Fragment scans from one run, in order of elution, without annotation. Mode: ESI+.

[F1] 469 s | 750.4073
**Top, > 50 %** 709.3774 710.3853 711.3795
**High, 15–50 %** 242.7930 331.1238 537.2872 693.3409 694.3445 695.3486 712.3852 748.5076
**Mid, 4–15 %** 315.0748 349.2104 551.8549 631.4172 668.9155 710.9329 713.3784

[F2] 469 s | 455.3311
**Top, > 50 %** 455.3348
**High, 15–50 %** 114.0911 133.1001 177.1619 181.0241 181.1071 190.0103 208.0267 211.1155 224.0676 227.9214 231.2115 248.8500 316.2086 342.2160 381.2416 396.2237 431.2928

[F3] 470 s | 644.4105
**Top, > 50 %** 644.4134
**High, 15–50 %** 121.0174 130.0839 132.1007 137.0253 147.1158 207.1336 226.9636 234.1472 235.1482 247.2417 257.1345 261.0942 291.0962 450.6892 474.2663 533.2780 537.3860

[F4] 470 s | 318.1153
**Top, > 50 %** 154.0146 260.0564
**High, 15–50 %** 107.0501 109.9433 127.0149 135.0775 141.0187 148.0887 156.0109 163.1127 168.0877 196.0730 230.0368 262.0557 272.1075 288.1053 316.1191 318.1200

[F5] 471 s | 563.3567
**Top, > 50 %** 197.0746 560.3803 561.3889 563.3612
**High, 15–50 %** 105.0671 145.0040 151.0724 179.0728 180.0773 193.1370 210.1564 236.1250 310.3010 377.3033 388.0414 503.3495 560.3889 560.4141

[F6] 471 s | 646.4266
**Top, > 50 %** 644.4139 646.4261
**High, 15–50 %** 56.9583 147.1160 201.1294 234.1446 241.0986 263.1487 291.1175 347.1739 414.2687 441.2866 534.3080 537.4011 576.7131 584.3913 642.9042 643.4191

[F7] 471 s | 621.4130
**Top, > 50 %** 240.9587 619.4094 621.4089
**High, 15–50 %** 75.9763 158.1501 161.1124 163.0865 173.0663 219.0041 311.2940 340.3526 363.2745 411.1510 481.2940 537.4013 538.3970 558.0297 578.3232

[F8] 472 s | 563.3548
**Top, > 50 %** 151.0742 179.0691 197.0826 451.2296 560.3937 561.3921
**High, 15–50 %** 54.9603 123.1154 180.0737 198.0837 208.1317 239.0905 337.1502 347.1826 368.0284 391.2144 503.3319 561.3402

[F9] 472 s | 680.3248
**Top, > 50 %** 568.1985 624.2669 680.3267
**High, 15–50 %** 192.0230 222.0344 224.0462 386.0728 424.0517 480.1121 512.1375 513.1379 536.1782 537.1904 537.3984 569.1983 625.2605 677.4142 678.4251

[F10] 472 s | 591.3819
**Top, > 50 %** 591.3853
**High, 15–50 %** 129.9885 143.0882 237.1171 349.1212 367.1304 461.2510 473.2111 479.2643 480.2604 502.8298 537.3657 588.4037 589.3965 589.6621
**Mid, 4–15 %** 172.9931 481.2656 562.0148

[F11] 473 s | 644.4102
**Top, > 50 %** 111.0502 176.1541 234.1471 273.1529 274.1463 347.1678 360.1356 471.2357 532.2897 585.4027 586.4133 587.4168 641.4296 642.4152 644.4162
**High, 15–50 %** 158.9572 518.6809 584.3932

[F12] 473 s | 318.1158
**Top, > 50 %** 300.2303 316.2626
**High, 15–50 %** 286.2128 301.2369
**Mid, 4–15 %** 113.0052 119.0876 119.9362 195.1032 206.0916 216.1404 217.1355 224.9563 229.1400 245.1762 266.8572 300.2788 302.2407 304.7480

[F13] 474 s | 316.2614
**Top, > 50 %** 316.2618
**High, 15–50 %** 300.2296 301.2354
**Mid, 4–15 %** 174.0863 230.1504 231.1512 245.1791 284.1983 285.2030 286.2152 302.2412
**Low, ≤ 4 %** 95.0846 145.0806 199.1213 202.1220 226.1548 271.1817 300.2709

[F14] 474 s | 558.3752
**Top, > 50 %** 556.4733 558.3711
**High, 15–50 %** 150.1295 151.1090 174.1283 190.1180 214.1628 241.0653 254.1378 334.1284 352.0052 393.1588 446.2530 447.2559 448.2621 492.3602 500.3585 521.3219

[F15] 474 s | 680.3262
**Top, > 50 %** 207.0344 224.0449 289.1028 386.0679 439.1911 511.2514 512.1382 536.1841 568.1981 617.4011 618.3954 624.2630 625.2514 677.4214 678.4297 680.3237
**High, 15–50 %** 495.2417 569.2151

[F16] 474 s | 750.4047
**Top, > 50 %** 709.3787 710.3840 711.3743
**High, 15–50 %** 693.3506 695.3457 712.3821 747.4916
**Mid, 4–15 %** 204.1321 205.0843 251.0868 387.2121 506.2673 521.2338 607.3854 653.3146 696.3633 747.5500 748.5058

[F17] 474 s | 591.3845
**Top, > 50 %** 591.3842
**High, 15–50 %** 121.0985 136.1089 204.0752 210.1938 211.0488 279.0892 355.2315 479.2597 480.2537 545.3549 548.3578 570.4968 584.3955 588.3957 589.3738 589.3887 589.4338

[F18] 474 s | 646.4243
**Top, > 50 %** 646.4276
**High, 15–50 %** 161.0936 216.1364 223.0944 234.1458 262.1408 280.1519 474.2796 534.3038 586.4038 644.4143
**Mid, 4–15 %** 244.1300 281.1496 284.1522 414.2562 415.2726 587.4056 589.3521

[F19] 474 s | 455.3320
**Top, > 50 %** 153.0527
**High, 15–50 %** 97.0315 115.9652 171.0689 186.1315 188.1081 453.5205
**Mid, 4–15 %** 93.0673 114.8875 151.0748 163.1488 184.8845 272.2356 274.2392 393.1825 397.1866 415.3022 453.4103

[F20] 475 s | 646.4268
**Top, > 50 %** 586.4063 646.4284
**High, 15–50 %** 174.1250 216.0944 216.1353 234.1436 235.1561 262.1414 280.1554 474.2705 587.4039
**Mid, 4–15 %** 182.0762 207.1384 223.0933 244.1326 302.1377 414.2630 644.4192

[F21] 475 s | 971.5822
**Top, > 50 %** 897.5071 898.5162 971.5869
**High, 15–50 %** 537.3950 857.4330 858.4591 869.5208 870.5209 896.5060 899.5267 938.5852 939.5833 953.5814
**Mid, 4–15 %** 459.2166 678.3616 858.4485 859.4643 860.4567

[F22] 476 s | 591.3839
**Top, > 50 %** 479.2563 591.3840
**High, 15–50 %** 162.0966 181.0455 227.7710 233.0855 276.6971 368.1344 470.2970 480.2519 546.5279 549.3046 588.4129 589.4236
**Mid, 4–15 %** 220.1667 275.2654 518.2999 589.8067

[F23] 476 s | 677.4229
**Top, > 50 %** 505.2770 617.3953 677.4214
**High, 15–50 %** 233.0714 279.0814 305.1731 319.0818 383.1354 393.1429 435.1411 439.1898 495.2512 495.2772 506.2775 551.3253 607.3836 618.4105 675.4726

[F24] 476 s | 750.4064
**Top, > 50 %** 709.3798 710.3822
**High, 15–50 %** 693.3399 695.3312 711.3810 712.3796 747.5043 748.5044
**Mid, 4–15 %** 251.0892 269.1001 332.1436 450.1656 487.1815 599.6991 631.4250 688.4440 694.3506 709.5073

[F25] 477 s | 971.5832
**Top, > 50 %** 537.3926 938.5848 939.5875 971.5972
**High, 15–50 %** 369.2046 427.2386 443.2448 477.3123 538.4011 539.3920 635.3568 677.3790 703.4171 734.4271 735.4453 897.5112 940.6019 969.5855

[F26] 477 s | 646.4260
**Top, > 50 %** 646.4333
**High, 15–50 %** 119.0463 177.0936 188.1371 189.1281 216.1385 217.1188 234.1524 262.1430 280.1549 298.1734 362.1579 414.2606 474.2787 526.3941 586.4069 587.4179 644.4020

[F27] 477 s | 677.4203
**Top, > 50 %** 323.0943 383.1402 495.2587 537.3932 537.9863 539.3306 551.3339 567.3054 617.4110 618.4235 675.4611 677.4183
**High, 15–50 %** 206.1277 246.1728 258.2050 269.0140 439.2044 538.4034

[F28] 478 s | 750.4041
**Top, > 50 %** 709.3787 710.3774 711.3788
**High, 15–50 %** 693.3466 712.3834 747.4991
**Mid, 4–15 %** 251.1005 333.0684 439.2074 449.1422 489.2093 521.2180 653.3309 654.3273 694.3641 695.3444 713.3763 748.5311

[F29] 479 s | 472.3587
**Top, > 50 %** 125.0572 153.0562 362.2232 469.3412 470.2974
**High, 15–50 %** 95.0830 104.8918 151.1434 161.1352 166.1202 172.0702 182.1184 187.1432 203.0361 204.1779 342.2346 363.2303 438.4735

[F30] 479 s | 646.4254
**Top, > 50 %** 216.1344 584.3978 586.4072 646.4325
**High, 15–50 %** 123.0051 127.0420 137.1327 161.1251 174.1232 232.1372 242.1144 278.1526 307.1572 475.3004 514.4243 520.2960 643.4852 644.4216

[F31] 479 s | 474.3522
**Top, > 50 %** 474.3545
**High, 15–50 %** 95.0853 103.8973 105.0692 109.0977 125.0588 152.0796 153.0537 171.0644 250.1116 328.8041 362.2249 363.1798 363.2283 365.2026 375.0412 417.2883 429.2120

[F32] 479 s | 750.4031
**Top, > 50 %** 709.3753 711.3766
**High, 15–50 %** 693.3443 710.3817 712.3837
**Mid, 4–15 %** 205.0843 249.1138 251.0837 293.1750 320.1779 463.2256 487.1883 575.3518 653.3129 655.3218 694.3483 695.3500 713.3826

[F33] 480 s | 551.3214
**Top, > 50 %** 551.3195
**High, 15–50 %** 127.0375 251.0685 272.8042 281.2149 391.2798 416.1425 468.8351 507.3610 549.3688
**Mid, 4–15 %** 91.0051 115.9589 165.0879 190.1255 209.1190 311.2800 314.1979 509.3568

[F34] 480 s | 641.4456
**Top, > 50 %** 121.0175 477.3140 639.4083 641.4420
**High, 15–50 %** 76.0804 172.0769 202.1578 207.1405 232.1314 275.1070 278.1400 301.1313 331.8318 363.2746 441.2409 478.3225 603.4068 639.5355

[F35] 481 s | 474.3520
**Top, > 50 %** 249.0658 305.1270 361.1892 474.3526
**High, 15–50 %** 143.0858 246.7414 250.0719 360.2181 362.1983 362.2292 363.2309 471.3639 472.3354
**Mid, 4–15 %** 125.0665 229.1972 306.1213 320.3061 337.1281

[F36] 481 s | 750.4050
**Top, > 50 %** 709.3771
**High, 15–50 %** 693.3430 710.3799 711.3722 712.3816
**Mid, 4–15 %** 153.0753 251.0938 301.1381 387.2015 413.2639 488.1799 523.2230 559.7236 694.3463 695.3445 696.3494 747.4830 748.4953

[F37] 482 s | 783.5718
**Top, > 50 %** 393.2966 413.2643
**High, 15–50 %** 394.2991 414.2658
**Mid, 4–15 %** 301.1397
**Low, ≤ 4 %** 189.0144 281.1676 395.3019 415.2664

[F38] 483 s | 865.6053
**Top, > 50 %** 393.2916 495.2970
**High, 15–50 %** 149.0220 394.2982 477.3146 478.3155 496.3015
**Mid, 4–15 %** 202.0844 255.2362 281.1049 395.3014 413.2654 417.3009 454.8531 462.7957 472.3544 479.3446 488.3151

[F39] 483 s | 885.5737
**Top, > 50 %** 495.2960
**High, 15–50 %** 413.2651 496.3019
**Mid, 4–15 %** 158.9246 200.1368 225.1834 226.9552 283.2548 301.1356 413.1478 414.2707 417.3822 452.8729 471.3687 482.2949 497.3076 497.3933 754.2908

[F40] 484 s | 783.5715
**Top, > 50 %** 393.2944 413.2657
**High, 15–50 %** 122.0945 301.1421 391.2806 392.2835 394.2993 414.2688
**Mid, 4–15 %** 64.9059 69.0379 123.0882 124.0865 189.0138 391.1255 439.1988 495.2526 552.3264 781.5331

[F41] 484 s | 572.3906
**Top, > 50 %** 572.3922
**High, 15–50 %** 174.1300 202.1215 248.1278 266.1368 400.2437 460.2657 512.3632 513.3704
**Mid, 4–15 %** 175.1108 175.1490 193.1194 220.1326 221.1319 230.1131 249.1286 288.1205 401.2353

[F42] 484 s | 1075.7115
**Top, > 50 %** 685.4333
**High, 15–50 %** 413.2638 686.4233
**Mid, 4–15 %** 225.0429 285.9980 314.7204 358.3146 369.8979 374.1014 412.3105 412.3494 440.3092 495.2711 500.9214 550.7007 558.3874 665.4454 687.4502

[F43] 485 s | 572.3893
**Top, > 50 %** 460.2639 572.3917
**High, 15–50 %** 202.1211 248.1275 266.1356 288.1189 400.2433 512.3708
**Mid, 4–15 %** 174.1262 175.1110 203.1208 220.1293 230.1183 317.1731 348.1380 401.2448 461.2672 513.3671

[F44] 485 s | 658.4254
**Top, > 50 %** 495.2607 598.4088 658.4263
**High, 15–50 %** 228.1393 246.1466 256.1302 274.1402 334.1719 374.1563 383.1316 426.2961 434.1772 439.1935 486.2857 546.3088 551.3305 599.4140 607.3792

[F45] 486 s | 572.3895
**Top, > 50 %** 572.3915
**High, 15–50 %** 175.1108 202.1220 248.1267 266.1360 400.2442 460.2663 512.3700
**Mid, 4–15 %** 114.0918 124.1158 174.1266 220.1306 230.1134 288.1181 317.1770 348.1400 461.2681 513.3685

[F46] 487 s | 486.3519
**Top, > 50 %** 265.0601 321.1219 374.2303 377.1881 486.3558
**High, 15–50 %** 189.0298 262.1026 263.1089 322.1280 483.2928
**Mid, 4–15 %** 109.0979 129.0873 152.0568 244.0932 266.0688 302.1342 375.2345 378.1865

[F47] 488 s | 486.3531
**Top, > 50 %** 265.0618 321.1248 377.1865
**Mid, 4–15 %** 147.1180 189.0285 262.1010 266.0639 322.1267 374.2259 375.2363 378.1891 433.2457 486.3509
**Low, ≤ 4 %** 148.1173 373.1868

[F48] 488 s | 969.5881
**Top, > 50 %** 511.2928
**High, 15–50 %** 481.2845 482.2867 486.3524 512.2963
**Mid, 4–15 %** 309.1204 374.2300 485.3860 487.3611 513.3027
**Low, ≤ 4 %** 226.9443 304.3019 306.1779 434.2703 483.2955 483.3639 484.3587 497.2578

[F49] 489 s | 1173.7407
**Top, > 50 %** 511.2915 685.4328 686.4350
**High, 15–50 %** 512.2947
**Mid, 4–15 %** 513.2999 687.4349
**Low, ≤ 4 %** 511.3755 513.3979 664.4565 687.2529 688.4393

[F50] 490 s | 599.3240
**Top, > 50 %** 599.3251
**High, 15–50 %** 108.0815
**Mid, 4–15 %** 114.0880 122.0884 158.9646 245.2305 255.2137 265.0654 289.0996 377.1931 379.2621 392.2244 433.2377 489.3024 570.2786 583.4965 596.3829 596.6179

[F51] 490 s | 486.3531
**Top, > 50 %** 265.0608 321.1235 377.1870
**Mid, 4–15 %** 147.0677 147.1143 171.0170 189.0315 195.0643 202.1267 223.2519 266.0620 282.9063 378.1888 433.2385 483.3651 484.4300 486.3506
**Low, ≤ 4 %** 104.9060

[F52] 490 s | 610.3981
**Top, > 50 %** 122.0945
**High, 15–50 %** 74.0781 123.0916 124.0814 277.1741 294.1641 337.1918 365.2347 377.1736 433.2498 607.4142 608.7258
**Mid, 4–15 %** 120.1498 173.1292 235.0802 276.1677 312.2957 608.5392

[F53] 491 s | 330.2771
**Top, > 50 %** 314.2462 330.2771
**High, 15–50 %** 300.2321 315.2510
**Mid, 4–15 %** 126.9792 141.0101 207.0661 216.1394 230.1496 244.1652 245.1740 258.1840 272.9588 297.1553 299.2225 301.2334 316.2599 316.3361

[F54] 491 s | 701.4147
**Top, > 50 %** 154.9972 207.0289 290.1633 372.0984 551.3501 589.3020 607.3959 645.3607 654.4268 699.4728 701.4103
**High, 15–50 %** 95.0789 149.0464 225.1384 360.0309 393.1638 552.3320 562.3593

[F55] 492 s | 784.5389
**Top, > 50 %** 122.0959
**High, 15–50 %** 124.0850
**Mid, 4–15 %** 106.0661 107.0732 123.0942 439.2099 495.2657 551.3301 607.3935
**Low, ≤ 4 %** 124.1072 383.1340 440.2108 496.2658 552.3231 608.3951 663.4403 781.5287

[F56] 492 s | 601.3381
**Top, > 50 %** 601.3375
**Mid, 4–15 %** 103.0349 599.3139
**Low, ≤ 4 %** 64.9397 137.1048 203.0901 235.0468 276.1547 307.2236 316.1628 395.2104 448.2130 518.4546 549.0161 551.9207 554.5564 587.5764 598.5111

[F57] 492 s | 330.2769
**Top, > 50 %** 314.2394 315.2448 330.2762
**High, 15–50 %** 91.0564 115.9097 152.9966 171.0223 174.0944 187.0916 202.1127 207.1063 230.1547 240.2674 258.1796 308.0300 316.2592
**Mid, 4–15 %** 191.9910 201.1179

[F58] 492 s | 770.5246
**Top, > 50 %** 108.0799
**High, 15–50 %** 109.0751 495.2533 497.2843 685.4353 686.4286
**Mid, 4–15 %** 48.9347 66.9682 106.0816 109.1040 110.0763 128.1054 439.0365 496.2633 551.3257 552.3262 552.3680 601.3408

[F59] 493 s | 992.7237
**Top, > 50 %** 330.2758
**High, 15–50 %** 331.2804
**Mid, 4–15 %** 81.9877 129.9934 212.9560 214.1893 251.2390 283.1309 325.1334 326.2828 327.1583 328.1911 329.1534 332.3296 333.1822 335.2235 685.4267 797.5200

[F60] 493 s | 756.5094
**Top, > 50 %** 94.0646 685.4369
**High, 15–50 %** 686.4364 687.4366 711.3749 712.3802
**Mid, 4–15 %** 95.0697 306.1988 433.1179 495.2588 576.3744 688.4506 691.9201 695.3361 697.3339 705.3509 713.4915 714.3994

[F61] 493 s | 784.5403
**Top, > 50 %** 122.0958
**High, 15–50 %** 123.0936 124.0858 495.2645
**Mid, 4–15 %** 439.2002 551.3296 552.3332 607.3862 663.4483
**Low, ≤ 4 %** 107.0704 440.1948 441.2184 496.2635 608.3860 781.5244

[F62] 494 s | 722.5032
**Top, > 50 %** 685.4331
**High, 15–50 %** 686.4343
**Mid, 4–15 %** 439.2009 495.2628 551.3218 607.3898
**Low, ≤ 4 %** 383.1411 496.2682 552.3333 608.3889 663.4554

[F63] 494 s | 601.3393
**Top, > 50 %** 601.3374
**High, 15–50 %** 212.0274 599.3153 599.5433
**Mid, 4–15 %** 95.9718 214.2474 267.1726 285.9710 329.0928 364.1628 462.7824 469.2920 485.3635 495.2664 585.1419 599.3503 599.4263 599.5043

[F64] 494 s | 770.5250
**Top, > 50 %** 108.0801
**High, 15–50 %** 109.0759 685.4313 686.4363
**Mid, 4–15 %** 71.0350 106.0815 195.0031 262.1280 284.9185 296.1268 307.1152 325.7973 327.0919 377.2453 415.2375 495.2603 552.3257 749.0243

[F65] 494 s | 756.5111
**Top, > 50 %** 94.0646 685.4249 686.4319
**High, 15–50 %** 173.1580 301.8086 388.2140 541.4217 648.4257 687.4465 688.4422 695.3380 696.3309 700.4691 711.3784 712.3820 713.3792 754.1262 756.5106

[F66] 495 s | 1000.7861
**Top, > 50 %** 495.2634 551.3255 607.3899 663.4513
**High, 15–50 %** 439.2009 496.2667 552.3300 608.3936 664.4544
**Mid, 4–15 %** 383.1414 440.2039 497.2710 553.3365 609.3990 665.4570
**Low, ≤ 4 %** 363.1688

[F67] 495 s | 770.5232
**Top, > 50 %** 108.0791
**High, 15–50 %** 109.0774 685.4307
**Mid, 4–15 %** 88.8703 93.0519 93.0654 104.9712 147.1207 346.2129 436.2670 439.1924 495.2547 496.2675 551.3195 607.3854 608.3964 686.4425 686.4495

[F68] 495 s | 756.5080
**Top, > 50 %** 94.0645 685.4319 686.4388 712.3818
**High, 15–50 %** 69.0345 174.0732 439.2045 495.2626 553.3237 642.9294 647.4174 656.3106 687.4397 692.9353 704.3461 711.4085 713.3811 720.3716

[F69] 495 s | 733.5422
**Top, > 50 %** 733.5428
**High, 15–50 %** 118.0991 379.3124 393.2813 415.2172 495.2688 551.3279 552.1984 553.3284 647.4096 648.4269 650.2770 665.2944 689.4485 691.3903 691.9258 722.3649 730.4941

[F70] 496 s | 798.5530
**Top, > 50 %** 136.1113
**High, 15–50 %** 134.0964 137.1071
**Mid, 4–15 %** 122.0906 124.0491 134.0799 135.1286 136.0245 138.0892 440.2922 459.3621 461.3020 461.3838 463.7762 551.3299 608.4850 687.4345 798.5534

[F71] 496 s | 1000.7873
**Top, > 50 %** 495.2647 551.3273 607.3895 663.4515
**High, 15–50 %** 439.2006 496.2687 552.3301 608.3925 664.4555
**Mid, 4–15 %** 440.2047 497.2696 553.3299 609.3950 665.4551
**Low, ≤ 4 %** 383.1387 441.2124

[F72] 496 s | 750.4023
**Top, > 50 %** 709.3801 711.3798
**High, 15–50 %** 685.4352 693.3456 694.3540 695.3409 710.3856 712.3838
**Mid, 4–15 %** 333.0642 631.4180 632.4325 637.2864 639.2886 653.3217 655.3153 686.4396 709.1942 713.3945

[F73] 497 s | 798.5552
**Top, > 50 %** 136.1110
**High, 15–50 %** 137.1057
**Mid, 4–15 %** 68.9718 107.0679 109.0645 121.0868 134.0945 136.0252 140.1159 399.2446 495.2530 551.3161 607.3760 663.4633 685.4446 778.9901 795.5367 796.5413

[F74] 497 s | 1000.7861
**Top, > 50 %** 495.2646 551.3289 607.3883
**High, 15–50 %** 439.2019 496.2674 552.3301 608.3922 663.4534 664.4565
**Mid, 4–15 %** 383.1434 440.2068 497.2708 553.3329 609.3944 665.4618
**Low, ≤ 4 %** 338.3394 441.2081

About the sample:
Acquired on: maXis
Run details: extract: methanol; dose: 10 µM; run type: standard
Title: NIH Pharmacologically Active Library
